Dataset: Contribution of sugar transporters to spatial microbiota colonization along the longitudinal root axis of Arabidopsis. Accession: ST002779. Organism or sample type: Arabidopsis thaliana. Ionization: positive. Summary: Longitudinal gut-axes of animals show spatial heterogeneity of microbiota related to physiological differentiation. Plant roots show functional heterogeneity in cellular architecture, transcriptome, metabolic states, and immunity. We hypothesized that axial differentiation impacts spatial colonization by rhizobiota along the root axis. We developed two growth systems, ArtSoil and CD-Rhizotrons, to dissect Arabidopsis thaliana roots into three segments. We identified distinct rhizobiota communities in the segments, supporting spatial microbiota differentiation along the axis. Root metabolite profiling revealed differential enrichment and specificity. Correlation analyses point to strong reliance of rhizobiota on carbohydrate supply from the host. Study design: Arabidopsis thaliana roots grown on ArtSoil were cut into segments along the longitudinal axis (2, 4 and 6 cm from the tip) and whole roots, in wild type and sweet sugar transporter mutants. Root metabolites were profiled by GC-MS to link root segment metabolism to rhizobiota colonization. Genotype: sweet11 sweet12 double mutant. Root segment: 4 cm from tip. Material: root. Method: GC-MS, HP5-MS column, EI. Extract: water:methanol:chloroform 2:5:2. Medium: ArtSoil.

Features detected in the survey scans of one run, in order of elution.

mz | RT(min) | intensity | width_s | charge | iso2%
146.1 | 11.28 | 3.1e3 | 3 | - | -
129.0 | 11.28 | 2.9e3 | 4 | - | -
173.1 | 11.28 | 1.7e3 | 2 | - | -
201.0 | 11.28 | 1.7e3 | 2 | - | -
248.0 | 11.28 | 1.6e3 | 2 | - | -
186.0 | 11.28 | 6.0e3 | 2 | 1 | -
276.1 | 11.28 | 5.7e3 | 2 | 1 | 11
283.1 | 11.28 | 1.8e3 | 2 | - | -
297.1 | 11.29 | 2.2e3 | 1 | 1 | -
198.0 | 11.29 | 1.6e3 | 2 | - | -
224.0 | 11.29 | 1.8e3 | 1 | - | -
341.0 | 11.32 | 2.2e3 | 2 | - | -
247.1 | 11.32 | 1.5e3 | 2 | - | -
172.0 | 11.33 | 2.6e3 | 2 | - | -
142.0 | 11.33 | 2.4e3 | 2 | - | -
221.1 | 11.33 | 6.5e3 | 2 | 1 | 18
86.0 | 11.33 | 4.0e3 | 2 | - | -
216.0 | 11.33 | 3.2e3 | 2 | - | -
246.1 | 11.33 | 2.7e3 | 2 | - | -
355.0 | 11.33 | 2.2e3 | 2 | - | -
143.0 | 11.33 | 3.2e3 | 2 | - | -
71.0 | 11.34 | 1.7e3 | 2 | - | -
144.0 | 11.38 | 2.1e3 | 2 | - | -
252.0 | 11.38 | 1.8e3 | 2 | - | -
228.0 | 11.38 | 1.6e3 | 2 | - | -
139.1 | 11.39 | 9.7e3 | 2 | 1 | 23
143.0 | 11.39 | 9.2e3 | 2 | - | -
109.1 | 11.39 | 7.2e3 | 2 | - | -
95.1 | 11.39 | 3.6e3 | 2 | - | -
96.1 | 11.39 | 3.5e3 | 2 | - | -
201.1 | 11.39 | 3.5e3 | 2 | - | -
116.0 | 11.39 | 3.0e3 | 2 | - | -
185.0 | 11.39 | 1.6e3 | 3 | - | -
213.1 | 11.39 | 1.4e4 | 2 | 1 | -
111.1 | 11.39 | 1.2e4 | 2 | 1 | 29
115.1 | 11.39 | 9.9e3 | 2 | - | -
216.1 | 11.39 | 7.6e3 | 2 | - | -
132.0 | 11.39 | 6.1e3 | 2 | - | -
215.1 | 11.39 | 5.1e3 | 2 | - | -
217.1 | 11.39 | 4.1e3 | 2 | - | -
129.1 | 11.39 | 3.6e3 | 2 | - | -
87.1 | 11.39 | 3.0e3 | 2 | - | -
257.1 | 11.39 | 1.9e3 | 2 | - | -
121.0 | 11.39 | 1.9e3 | 2 | - | -
145.0 | 11.39 | 1.8e3 | 2 | - | -
85.0 | 11.39 | 3.0e3 | 2 | - | -
171.0 | 11.40 | 5.6e3 | 2 | - | -
100.0 | 11.40 | 2.6e3 | 2 | - | -
329.0 | 11.40 | 1.8e3 | 2 | 1 | -
172.0 | 11.40 | 1.6e3 | 2 | - | -
199.0 | 11.40 | 1.6e3 | 3 | - | -
206.0 | 11.41 | 1.6e3 | 1 | - | -
107.0 | 11.45 | 4.1e3 | 40 | - | -
278.2 | 11.46 | 1.1e4 | 2 | 1 | 8
221.1 | 11.46 | 7.7e3 | 2 | 1 | 18
341.0 | 11.46 | 2.6e3 | 2 | - | -
355.0 | 11.46 | 2.0e3 | 2 | 1 | 25
247.0 | 11.46 | 1.5e3 | 2 | - | -
243.1 | 11.47 | 3.2e3 | 2 | 1 | -
245.0 | 11.48 | 1.6e3 | 2 | - | -
342.1 | 11.51 | 9.5e3 | 1 | 1 | 19
211.0 | 11.51 | 1.7e3 | 2 | - | -
327.0 | 11.51 | 2.3e3 | 2 | 1 | -
447.1 | 11.53 | 2.4e3 | 2 | - | -
448.1 | 11.53 | 1.6e3 | 1 | - | -
292.1 | 11.53 | 4.9e3 | 2 | 1 | 19
205.0 | 11.54 | 2.7e3 | 2 | - | -
221.0 | 11.54 | 1.5e3 | 2 | - | -
220.1 | 11.54 | 2.7e3 | 2 | - | -
231.1 | 11.54 | 2.4e3 | 2 | - | -
83.1 | 11.55 | 3.9e3 | 2 | - | -
317.1 | 11.55 | 1.7e3 | 2 | - | -
191.0 | 11.56 | 4.4e3 | 2 | 1 | -
217.0 | 11.58 | 2.8e3 | 1 | - | -
243.2 | 11.61 | 1.3e4 | 2 | 1 | 8
97.0 | 11.61 | 2.6e3 | 3 | - | -
325.0 | 11.62 | 2.8e3 | 2 | - | -
357.0 | 11.62 | 1.6e3 | 2 | 1 | -
295.1 | 11.63 | 1.1e4 | 1 | - | -
341.0 | 11.63 | 8.5e3 | 2 | 1 | 24
355.1 | 11.63 | 7.8e3 | 1 | - | -
281.0 | 11.63 | 5.9e3 | 2 | - | -
296.1 | 11.63 | 4.5e3 | 1 | - | -
356.1 | 11.63 | 3.1e3 | 1 | - | -
297.0 | 11.63 | 2.2e3 | 1 | - | -
326.9 | 11.63 | 1.5e3 | 3 | - | -
267.0 | 11.63 | 4.3e3 | 3 | - | -
268.0 | 11.63 | 1.5e3 | 3 | - | -
219.1 | 11.63 | 2.9e3 | 2 | - | -
282.0 | 11.64 | 2.2e3 | 3 | - | -
193.0 | 11.64 | 1.9e3 | 2 | - | -
83.1 | 11.66 | 3.1e3 | 2 | - | -
159.0 | 11.66 | 2.4e3 | 2 | - | -
215.1 | 11.66 | 1.8e3 | 2 | - | -
143.0 | 11.66 | 1.5e3 | 6 | - | -
232.0 | 11.69 | 2.0e3 | 1 | 1 | 15
115.0 | 11.69 | 3.0e3 | 2 | - | -
362.1 | 11.69 | 2.3e3 | 1 | - | -
292.1 | 11.69 | 5.7e3 | 2 | 1 | 13
220.0 | 11.69 | 2.4e3 | 2 | - | -
205.0 | 11.70 | 2.9e3 | 3 | - | -
204.0 | 11.70 | 5.5e3 | 2 | - | -
160.0 | 11.70 | 1.9e3 | 1 | - | -
102.0 | 11.70 | 1.8e3 | 3 | - | -
383.2 | 11.73 | 3.5e3 | 2 | 1 | -
169.1 | 11.73 | 2.5e3 | 2 | - | -
201.1 | 11.73 | 2.0e3 | 2 | - | -
83.0 | 11.74 | 2.3e3 | 2 | - | -
247.0 | 11.75 | 1.6e3 | 2 | 1 | -
155.0 | 11.75 | 1.6e3 | 2 | - | -
129.0 | 11.76 | 3.6e3 | 2 | - | -
156.0 | 11.76 | 2.1e3 | 3 | - | -
447.1 | 11.76 | 2.1e3 | 2 | 1 | 29
198.0 | 11.76 | 2.2e3 | 2 | - | -
257.0 | 11.76 | 2.2e3 | 2 | 1 | -
100.0 | 11.76 | 2.6e3 | 6 | - | -
235.0 | 11.78 | 1.5e3 | 2 | - | -
110.0 | 11.78 | 4.5e3 | 2 | - | -
130.0 | 11.79 | 1.0e4 | 4 | - | -
224.0 | 11.79 | 2.9e3 | 2 | 1 | -
221.0 | 11.79 | 1.6e3 | 3 | - | -
70.0 | 11.79 | 4.7e3 | 2 | - | -
299.0 | 11.80 | 4.3e3 | 2 | 1 | 12
71.0 | 11.80 | 1.9e3 | 3 | - | -
103.0 | 11.80 | 5.1e3 | 2 | - | -
115.0 | 11.80 | 3.4e3 | 2 | - | -
106.0 | 11.80 | 2.1e3 | 11 | - | -
91.0 | 11.80 | 7.6e3 | 2 | - | -
84.0 | 11.80 | 6.7e3 | 2 | - | -
146.1 | 11.80 | 6.3e3 | 2 | - | -
132.0 | 11.80 | 6.0e3 | 2 | - | -
104.0 | 11.80 | 3.5e3 | 2 | - | -
250.1 | 11.81 | 8.5e3 | 2 | 1 | -
105.0 | 11.81 | 5.5e3 | 2 | - | -
116.0 | 11.81 | 2.6e3 | 3 | - | -
118.0 | 11.81 | 2.4e3 | 3 | - | -
159.0 | 11.81 | 2.0e3 | 2 | - | -
144.0 | 11.81 | 1.9e3 | 2 | - | -
114.0 | 11.81 | 1.6e3 | 2 | - | -
102.0 | 11.81 | 3.3e3 | 2 | - | -
173.0 | 11.81 | 2.0e3 | 3 | - | -
117.0 | 11.81 | 4.7e3 | 3 | - | -
83.0 | 11.82 | 2.1e3 | 2 | - | -
153.0 | 11.82 | 2.7e3 | 2 | - | -
184.0 | 11.82 | 8.7e3 | 4 | 1 | -
369.1 | 11.82 | 4.0e3 | 2 | 1 | 14
243.1 | 11.82 | 1.8e3 | 2 | - | -
134.0 | 11.83 | 8.0e3 | 68 | - | -
272.1 | 11.83 | 5.2e3 | 2 | 1 | 10
71.0 | 11.88 | 1.8e3 | 2 | - | -
85.0 | 11.88 | 1.8e3 | 2 | - | -
159.1 | 11.93 | 9.3e3 | 2 | 1 | 13
116.0 | 11.93 | 4.6e3 | 2 | - | -
177.0 | 11.93 | 1.9e3 | 2 | - | -
143.0 | 11.93 | 1.6e3 | 5 | - | -
231.0 | 11.93 | 1.5e3 | 2 | - | -
128.0 | 11.93 | 2.1e3 | 2 | - | -
118.0 | 11.93 | 2.0e3 | 3 | - | -
100.0 | 11.93 | 1.9e3 | 3 | - | -
306.1 | 11.94 | 6.8e3 | 2 | 1 | 13
117.0 | 11.94 | 6.0e3 | 4 | - | -
205.1 | 11.94 | 5.7e3 | 2 | 1 | -
234.1 | 11.94 | 3.2e3 | 2 | 1 | 15
71.0 | 11.94 | 2.6e3 | 3 | - | -
218.1 | 11.95 | 2.0e3 | 3 | - | -
217.1 | 11.95 | 4.3e3 | 4 | - | -
199.0 | 11.96 | 1.7e3 | 3 | - | -
155.0 | 11.97 | 8.0e3 | 2 | - | -
125.0 | 11.97 | 4.9e3 | 2 | - | -
186.0 | 11.97 | 1.9e3 | 2 | - | -
173.0 | 11.97 | 3.7e3 | 2 | - | -
289.1 | 11.97 | 3.6e3 | 2 | 1 | 15
129.0 | 11.97 | 3.1e3 | 3 | - | -
81.0 | 11.97 | 1.5e3 | 3 | - | -
97.0 | 11.97 | 2.8e3 | 3 | - | -
204.0 | 11.97 | 1.5e3 | 3 | - | -
227.0 | 11.99 | 1.6e3 | 2 | 1 | -
211.0 | 11.99 | 2.6e3 | 5 | 1 | 20
363.1 | 11.99 | 1.5e3 | 2 | - | -
157.1 | 12.03 | 4.2e3 | 2 | - | -
156.0 | 12.03 | 9.3e3 | 2 | - | -
158.0 | 12.03 | 1.7e3 | 2 | - | -
245.0 | 12.04 | 1.5e3 | 2 | - | -
254.0 | 12.04 | 1.8e3 | 2 | - | -
348.1 | 12.04 | 1.5e3 | 2 | 1 | -
327.1 | 12.04 | 3.8e3 | 2 | 1 | 24
179.0 | 12.04 | 1.7e3 | 2 | - | -
244.0 | 12.07 | 1.6e3 | 3 | - | -
295.1 | 12.07 | 1.5e3 | 2 | 1 | -
217.1 | 12.08 | 3.5e3 | 2 | - | -
142.0 | 12.13 | 2.8e3 | 2 | - | -
203.0 | 12.17 | 2.3e3 | 2 | - | -
132.0 | 12.18 | 3.5e3 | 2 | - | -
205.0 | 12.18 | 2.5e3 | 2 | - | -
83.0 | 12.18 | 1.8e3 | 2 | - | -
116.0 | 12.18 | 1.8e3 | 3 | - | -
321.1 | 12.18 | 1.6e3 | 2 | - | -
129.0 | 12.18 | 1.3e4 | 2 | - | -
218.1 | 12.18 | 1.2e4 | 2 | - | -
100.0 | 12.18 | 1.1e4 | 2 | - | -
363.2 | 12.18 | 9.5e3 | 2 | 1 | 17
258.1 | 12.18 | 8.2e3 | 2 | 1 | 11
221.0 | 12.18 | 4.3e3 | 2 | - | -
72.0 | 12.18 | 4.3e3 | 2 | - | -
117.0 | 12.18 | 4.1e3 | 2 | - | -
274.1 | 12.18 | 4.1e3 | 2 | 1 | 22
320.1 | 12.18 | 3.5e3 | 2 | - | -
174.1 | 12.18 | 3.5e3 | 2 | 1 | 14
219.1 | 12.18 | 3.4e3 | 2 | - | -
115.0 | 12.18 | 3.3e3 | 2 | - | -
113.0 | 12.18 | 2.7e3 | 2 | - | -
114.0 | 12.18 | 2.6e3 | 2 | - | -
85.0 | 12.18 | 2.5e3 | 2 | - | -
202.0 | 12.18 | 2.5e3 | 2 | - | -
150.0 | 12.18 | 2.1e3 | 2 | - | -
86.0 | 12.18 | 1.9e3 | 3 | - | -
220.1 | 12.18 | 1.9e3 | 2 | - | -
118.9 | 12.18 | 1.8e3 | 2 | - | -
172.0 | 12.18 | 1.6e3 | 2 | - | -
155.0 | 12.18 | 1.5e3 | 2 | - | -
143.0 | 12.18 | 1.5e3 | 2 | - | -
244.0 | 12.18 | 1.5e3 | 2 | - | -
189.0 | 12.18 | 1.5e3 | 2 | - | -
133.0 | 12.18 | 9.9e3 | 2 | - | -
204.1 | 12.18 | 9.0e3 | 2 | - | -
140.0 | 12.18 | 4.2e3 | 2 | - | -
214.0 | 12.18 | 2.1e3 | 2 | - | -
159.0 | 12.18 | 2.1e3 | 2 | - | -
216.0 | 12.18 | 1.7e3 | 2 | - | -
70.0 | 12.18 | 1.6e3 | 5 | - | -
101.0 | 12.19 | 2.7e3 | 3 | - | -
102.0 | 12.19 | 1.7e3 | 2 | - | -
98.0 | 12.19 | 1.5e3 | 2 | - | -
217.0 | 12.19 | 3.2e3 | 2 | - | -
193.0 | 12.22 | 6.0e3 | 1 | 1 | 19
267.1 | 12.22 | 1.2e4 | 1 | 1 | 10
223.1 | 12.22 | 8.5e3 | 2 | - | -
282.1 | 12.22 | 3.5e3 | 2 | - | -
224.0 | 12.22 | 2.5e3 | 1 | - | -
262.1 | 12.23 | 3.7e3 | 2 | 1 | 13
217.0 | 12.25 | 2.7e3 | 2 | - | -
116.0 | 12.25 | 1.7e3 | 2 | - | -
218.1 | 12.28 | 7.4e3 | 2 | 1 | 16
192.1 | 12.28 | 4.8e3 | 2 | - | -
96.0 | 12.28 | 2.6e3 | 3 | - | -
281.0 | 12.28 | 3.3e3 | 4 | - | -
110.0 | 12.28 | 2.8e3 | 3 | - | -
61.0 | 12.28 | 2.5e3 | 3 | - | -
231.0 | 12.30 | 2.2e3 | 2 | - | -
188.0 | 12.33 | 7.0e3 | 2 | - | -
216.0 | 12.33 | 3.6e3 | 1 | - | -
218.0 | 12.33 | 2.2e3 | 2 | - | -
189.0 | 12.33 | 2.0e3 | 2 | - | -
231.1 | 12.34 | 2.1e3 | 2 | - | -
217.0 | 12.34 | 2.9e3 | 2 | - | -
333.1 | 12.34 | 1.6e3 | 1 | 1 | 18
204.0 | 12.35 | 2.3e3 | 2 | - | -
174.1 | 12.35 | 8.0e3 | 2 | 1 | 10
197.0 | 12.35 | 1.6e3 | 2 | - | -
397.2 | 12.37 | 6.6e3 | 2 | 1 | 12
377.1 | 12.37 | 4.9e3 | 2 | 1 | 13
226.1 | 12.38 | 2.9e3 | 1 | 1 | 13
84.1 | 12.38 | 2.0e3 | 2 | - | -
132.0 | 12.38 | 8.7e3 | 2 | - | -
95.0 | 12.38 | 1.7e3 | 2 | - | -
145.0 | 12.39 | 5.0e3 | 2 | - | -
201.1 | 12.39 | 1.9e3 | 2 | - | -
213.1 | 12.39 | 1.8e3 | 2 | - | -
116.0 | 12.39 | 1.7e3 | 2 | - | -
272.1 | 12.39 | 1.5e3 | 1 | - | -
129.0 | 12.39 | 8.5e3 | 2 | - | -
173.0 | 12.39 | 2.1e3 | 2 | - | -
214.2 | 12.44 | 6.1e3 | 2 | 1 | 9
218.1 | 12.44 | 1.5e3 | 2 | - | -
116.0 | 12.44 | 2.0e3 | 2 | - | -
592.2 | 12.46 | 2.0e3 | 2 | - | -
591.3 | 12.47 | 2.8e3 | 2 | - | -
429.1 | 12.47 | 1.7e3 | 2 | - | -
271.0 | 12.48 | 2.3e3 | 2 | - | -
266.0 | 12.49 | 2.4e3 | 2 | - | -
192.0 | 12.49 | 2.2e3 | 2 | - | -
193.9 | 12.49 | 1.6e3 | 2 | - | -
265.0 | 12.50 | 5.7e3 | 2 | - | -
117.0 | 12.50 | 5.2e3 | 2 | - | -
87.0 | 12.50 | 2.4e3 | 3 | - | -
132.0 | 12.50 | 2.3e3 | 3 | - | -
118.9 | 12.50 | 1.8e3 | 3 | - | -
341.0 | 12.50 | 1.1e4 | 3 | 1 | 22
325.0 | 12.50 | 9.0e3 | 2 | - | -
191.0 | 12.50 | 7.0e3 | 2 | - | -
245.1 | 12.50 | 5.0e3 | 2 | 1 | 25
577.2 | 12.50 | 4.6e3 | 2 | - | -
249.0 | 12.50 | 4.4e3 | 2 | - | -
386.9 | 12.50 | 4.1e3 | 2 | 1 | 17
400.0 | 12.50 | 4.0e3 | 2 | - | -
295.0 | 12.50 | 3.9e3 | 3 | - | -
326.0 | 12.50 | 3.5e3 | 2 | - | -
340.0 | 12.50 | 3.5e3 | 2 | - | -
405.0 | 12.50 | 3.1e3 | 2 | 1 | 11
578.2 | 12.50 | 2.8e3 | 2 | - | -
279.0 | 12.50 | 2.1e3 | 2 | - | -
177.0 | 12.50 | 1.7e3 | 2 | - | -
162.9 | 12.50 | 1.6e3 | 2 | - | -
249.9 | 12.50 | 1.5e3 | 2 | - | -
385.0 | 12.50 | 1.4e4 | 2 | 1 | -
339.0 | 12.50 | 8.4e3 | 2 | - | -
133.0 | 12.50 | 8.3e3 | 3 | - | -
399.0 | 12.50 | 8.3e3 | 2 | - | -
489.1 | 12.50 | 7.4e3 | 2 | 1 | -
205.0 | 12.50 | 6.3e3 | 2 | - | -
193.0 | 12.50 | 5.1e3 | 2 | - | -
251.0 | 12.50 | 4.0e3 | 2 | - | -
145.0 | 12.50 | 3.9e3 | 2 | - | -
473.0 | 12.50 | 3.7e3 | 2 | 1 | -
383.0 | 12.50 | 3.6e3 | 2 | 1 | -
457.0 | 12.50 | 3.2e3 | 2 | 1 | -
323.0 | 12.50 | 2.9e3 | 2 | 1 | -
491.1 | 12.50 | 2.5e3 | 2 | 1 | 18
231.0 | 12.50 | 2.1e3 | 2 | 1 | -
579.2 | 12.50 | 2.0e3 | 2 | - | -
475.0 | 12.50 | 1.8e3 | 2 | 1 | 16
206.0 | 12.50 | 1.7e3 | 3 | - | -
85.0 | 12.50 | 1.7e3 | 2 | - | -
296.9 | 12.50 | 1.6e3 | 2 | 1 | -
189.0 | 12.51 | 2.6e3 | 3 | - | -
459.0 | 12.51 | 1.7e3 | 2 | - | -
217.1 | 12.56 | 2.6e3 | 3 | - | -
243.0 | 12.57 | 1.6e3 | 3 | - | -
103.0 | 12.63 | 6.2e3 | 3 | - | -
307.1 | 12.63 | 3.7e3 | 2 | 1 | -
205.0 | 12.63 | 1.7e3 | 5 | - | -
275.1 | 12.63 | 1.9e3 | 2 | - | -
217.1 | 12.64 | 1.1e4 | 2 | - | -
204.0 | 12.64 | 2.3e3 | 4 | - | -
245.0 | 12.64 | 3.1e3 | 3 | - | -
221.0 | 12.65 | 3.7e3 | 7 | - | -
340.9 | 12.65 | 1.6e3 | 8 | - | -
326.9 | 12.66 | 1.6e3 | 4 | - | -
202.0 | 12.67 | 5.4e3 | 2 | - | -
215.0 | 12.67 | 2.4e3 | 2 | - | -
118.0 | 12.67 | 2.4e3 | 2 | - | -
348.1 | 12.67 | 1.8e3 | 2 | - | -
188.1 | 12.67 | 1.3e4 | 2 | - | -
117.1 | 12.67 | 8.2e3 | 2 | - | -
218.1 | 12.67 | 6.9e3 | 2 | - | -
100.0 | 12.67 | 5.5e3 | 2 | - | -
159.0 | 12.67 | 4.1e3 | 2 | - | -
213.1 | 12.67 | 3.4e3 | 2 | - | -
115.0 | 12.67 | 3.2e3 | 2 | - | -
190.0 | 12.67 | 2.4e3 | 2 | - | -
243.0 | 12.67 | 2.3e3 | 2 | - | -
203.0 | 12.67 | 2.3e3 | 2 | - | -
219.0 | 12.67 | 2.2e3 | 2 | - | -
216.0 | 12.67 | 2.0e3 | 2 | - | -
114.0 | 12.67 | 1.9e3 | 2 | - | -
172.0 | 12.67 | 1.6e3 | 2 | - | -
74.1 | 12.67 | 6.4e3 | 3 | - | -
258.1 | 12.67 | 4.1e3 | 2 | - | -
189.0 | 12.67 | 3.7e3 | 2 | - | -
128.0 | 12.67 | 2.4e3 | 2 | - | -
333.1 | 12.67 | 2.1e3 | 2 | - | -
246.0 | 12.67 | 1.5e3 | 3 | - | -
129.0 | 12.68 | 2.7e3 | 4 | - | -
305.1 | 12.68 | 1.8e3 | 2 | 1 | -
101.0 | 12.68 | 1.5e3 | 4 | - | -
271.0 | 12.68 | 4.1e3 | 1 | 1 | 16
307.1 | 12.69 | 2.8e3 | 2 | 1 | 20
197.1 | 12.73 | 2.4e3 | 2 | - | -
155.0 | 12.73 | 1.5e3 | 6 | - | -
97.0 | 12.74 | 2.5e3 | 2 | - | -
70.0 | 12.74 | 2.3e3 | 2 | - | -
83.0 | 12.75 | 2.6e3 | 2 | - | -
174.1 | 12.75 | 2.2e3 | 2 | - | -
84.0 | 12.75 | 1.5e3 | 2 | - | -
197.1 | 12.79 | 2.9e3 | 2 | - | -
212.1 | 12.79 | 1.9e3 | 2 | - | -
71.0 | 12.80 | 1.6e3 | 3 | - | -
221.0 | 12.81 | 2.6e3 | 3 | - | -
160.0 | 12.82 | 1.8e3 | 4 | - | -
189.0 | 12.82 | 4.8e3 | 2 | - | -
103.0 | 12.82 | 1.3e4 | 2 | 1 | -
307.1 | 12.82 | 9.3e3 | 2 | 1 | 20
277.1 | 12.82 | 2.2e3 | 2 | - | -
117.0 | 12.83 | 5.1e3 | 3 | - | -
205.0 | 12.83 | 2.9e3 | 2 | - | -
169.1 | 12.83 | 6.1e3 | 2 | 1 | 26
303.1 | 12.83 | 5.4e3 | 2 | 1 | 19
97.0 | 12.83 | 2.7e3 | 2 | - | -
95.0 | 12.83 | 2.0e3 | 2 | - | -
187.1 | 12.83 | 7.0e3 | 2 | 1 | -
129.0 | 12.83 | 4.6e3 | 2 | - | -
139.0 | 12.83 | 3.4e3 | 2 | - | -
138.0 | 12.83 | 2.5e3 | 2 | - | -
185.0 | 12.83 | 2.1e3 | 2 | - | -
93.0 | 12.83 | 2.1e3 | 2 | - | -
204.1 | 12.84 | 4.5e3 | 2 | - | -
191.0 | 12.84 | 2.4e3 | 4 | - | -
416.1 | 12.84 | 2.0e3 | 2 | 1 | 27
74.1 | 12.86 | 6.2e3 | 4 | - | -
84.0 | 12.86 | 5.9e3 | 2 | - | -
